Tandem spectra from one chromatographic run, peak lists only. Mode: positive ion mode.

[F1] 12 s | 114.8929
strong (>30%): 72.081 79.054 96.080
medium (5-30%): 69.070 114.893

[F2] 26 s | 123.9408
strong (>30%): 82.052 83.060 107.060

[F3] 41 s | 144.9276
strong (>30%): 121.966
medium (5-30%): 62.929 103.955
weak (<5%): 126.001 144.927

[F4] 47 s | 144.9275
strong (>30%): 121.966
medium (5-30%): 62.929 103.955 144.927
weak (<5%): 50.910 63.011 77.925 88.048 107.090 121.012

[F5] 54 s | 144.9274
strong (>30%): 121.966
medium (5-30%): 62.929 103.955
weak (<5%): 53.078

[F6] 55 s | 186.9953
strong (>30%): 104.992
medium (5-30%): 94.073 112.895 114.117

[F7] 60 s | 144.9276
strong (>30%): 121.966
medium (5-30%): 62.929 144.927

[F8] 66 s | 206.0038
strong (>30%): 101.008 119.019 142.035
medium (5-30%): 82.998 123.964 124.024 137.029 138.992 160.045 165.050
weak (<5%): 57.027 65.942 124.055 133.847

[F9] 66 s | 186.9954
strong (>30%): 104.992
medium (5-30%): 112.895

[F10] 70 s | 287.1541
strong (>30%): 112.050 113.054
medium (5-30%): 113.047
weak (<5%): 88.028 112.895 160.840

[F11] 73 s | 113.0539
strong (>30%): 96.027 113.054
medium (5-30%): 96.021 96.080

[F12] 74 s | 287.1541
strong (>30%): 112.050 113.054
medium (5-30%): 113.047
weak (<5%): 112.895

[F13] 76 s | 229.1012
strong (>30%): 112.050 113.054
medium (5-30%): 113.047 188.031
weak (<5%): 69.045 95.024 95.130 96.027 112.896 119.063 151.154

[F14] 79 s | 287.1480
strong (>30%): 112.050 113.054
medium (5-30%): 113.047
weak (<5%): 112.895

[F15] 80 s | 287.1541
strong (>30%): 112.050 113.054
medium (5-30%): 113.047
weak (<5%): 95.024 112.896

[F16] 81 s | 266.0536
strong (>30%): 150.006 266.053
medium (5-30%): 50.595 71.761 173.476
weak (<5%): 52.087 53.374 54.261 54.826 55.569 58.392 64.216 68.942 80.259 84.160 84.479 108.272 109.239 114.366

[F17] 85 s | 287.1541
strong (>30%): 112.050 113.054
medium (5-30%): 113.047
weak (<5%): 95.024 188.028

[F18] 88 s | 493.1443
strong (>30%): 266.053
medium (5-30%): 150.006 350.003
weak (<5%): 149.081 150.102 182.971 190.161

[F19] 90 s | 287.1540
strong (>30%): 112.050 113.054
medium (5-30%): 78.103 112.896 113.047 145.924 220.152
weak (<5%): 65.952 155.885

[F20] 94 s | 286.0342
strong (>30%): 112.050 286.034
medium (5-30%): 230.044 258.039
weak (<5%): 112.895 200.229 281.925

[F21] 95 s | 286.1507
strong (>30%): 112.050
medium (5-30%): 52.894 68.018 124.050 184.108 214.049 230.044 254.886 256.735 258.039

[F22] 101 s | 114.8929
strong (>30%): 72.081 79.054 96.080
medium (5-30%): 69.070

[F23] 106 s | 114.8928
strong (>30%): 69.070 72.081 79.054 96.080
medium (5-30%): 81.091 97.064

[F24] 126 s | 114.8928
strong (>30%): 69.070 72.081 79.054 96.081
medium (5-30%): 97.065

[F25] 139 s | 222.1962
strong (>30%): 98.975 116.986
medium (5-30%): 122.096 134.996 140.002 148.112 158.012
weak (<5%): 80.948 94.065 96.922 107.073 110.096 113.107 120.080 125.119 133.088 181.028 193.169

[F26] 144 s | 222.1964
strong (>30%): 98.975 116.986
medium (5-30%): 134.996 140.002 158.012
weak (<5%): 122.096 148.112 153.007 176.022 181.028 213.193

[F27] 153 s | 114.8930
strong (>30%): 70.065 72.081 79.054 96.081
medium (5-30%): 69.070 97.064

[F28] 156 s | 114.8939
strong (>30%): 69.070 72.081 79.054 96.081
medium (5-30%): 55.938 70.065 89.965 95.049

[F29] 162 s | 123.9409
strong (>30%): 59.993 73.017 80.049 83.060 96.044 107.060

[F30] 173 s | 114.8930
strong (>30%): 72.081 79.054 96.081
medium (5-30%): 114.893

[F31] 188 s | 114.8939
strong (>30%): 69.070 72.081 79.054 91.057 96.080 114.892
medium (5-30%): 74.060

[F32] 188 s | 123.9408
strong (>30%): 82.052 83.060

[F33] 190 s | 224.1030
strong (>30%): 88.021 134.027
medium (5-30%): 148.809 148.816
weak (<5%): 64.965 88.911 148.825 199.926

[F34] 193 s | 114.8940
strong (>30%): 69.070 72.081 79.054 91.057 96.081 97.065
medium (5-30%): 60.090

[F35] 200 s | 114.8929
strong (>30%): 72.080 79.054 96.081
medium (5-30%): 67.054 69.070

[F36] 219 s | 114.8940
strong (>30%): 69.070 72.081 79.054 86.096 96.081 102.939
medium (5-30%): 97.065 97.076

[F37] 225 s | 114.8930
strong (>30%): 72.081 79.054 96.080

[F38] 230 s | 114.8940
strong (>30%): 69.070 72.081 79.054 96.081
medium (5-30%): 102.135

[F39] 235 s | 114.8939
strong (>30%): 69.070 72.081 79.054 96.080 97.064
medium (5-30%): 52.982 74.060 114.893

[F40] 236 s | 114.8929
strong (>30%): 72.081 79.054 96.081 97.064
medium (5-30%): 80.057 91.057 114.892

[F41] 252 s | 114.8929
strong (>30%): 69.070 72.081 79.054 96.081 97.065
medium (5-30%): 73.098

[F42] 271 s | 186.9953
strong (>30%): 104.992
medium (5-30%): 81.077 139.042 182.857
weak (<5%): 78.958 184.067

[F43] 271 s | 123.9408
strong (>30%): 82.052 83.060

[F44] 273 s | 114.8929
strong (>30%): 69.070 72.081 79.054 96.081

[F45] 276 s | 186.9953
strong (>30%): 104.992
weak (<5%): 65.951 105.026 133.856 151.118

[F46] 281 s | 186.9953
strong (>30%): 104.992
medium (5-30%): 112.988
weak (<5%): 112.895 126.987

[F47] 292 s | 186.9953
strong (>30%): 104.992
weak (<5%): 60.010 152.833 159.062

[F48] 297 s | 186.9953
strong (>30%): 104.992
medium (5-30%): 173.473 173.482
weak (<5%): 61.859 72.603 118.438 130.322

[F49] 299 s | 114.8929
strong (>30%): 69.070 72.081 79.054 95.049 96.081 97.064

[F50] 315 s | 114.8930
strong (>30%): 72.081 79.054 96.081
medium (5-30%): 65.097 75.897

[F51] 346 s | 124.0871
strong (>30%): 124.087
medium (5-30%): 82.945 83.060

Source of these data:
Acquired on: Thermo Fusion
Material: metabolite standards
Method: positive ion mode
Run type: standard
Dataset: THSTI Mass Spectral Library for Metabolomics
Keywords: metabolomics, standards
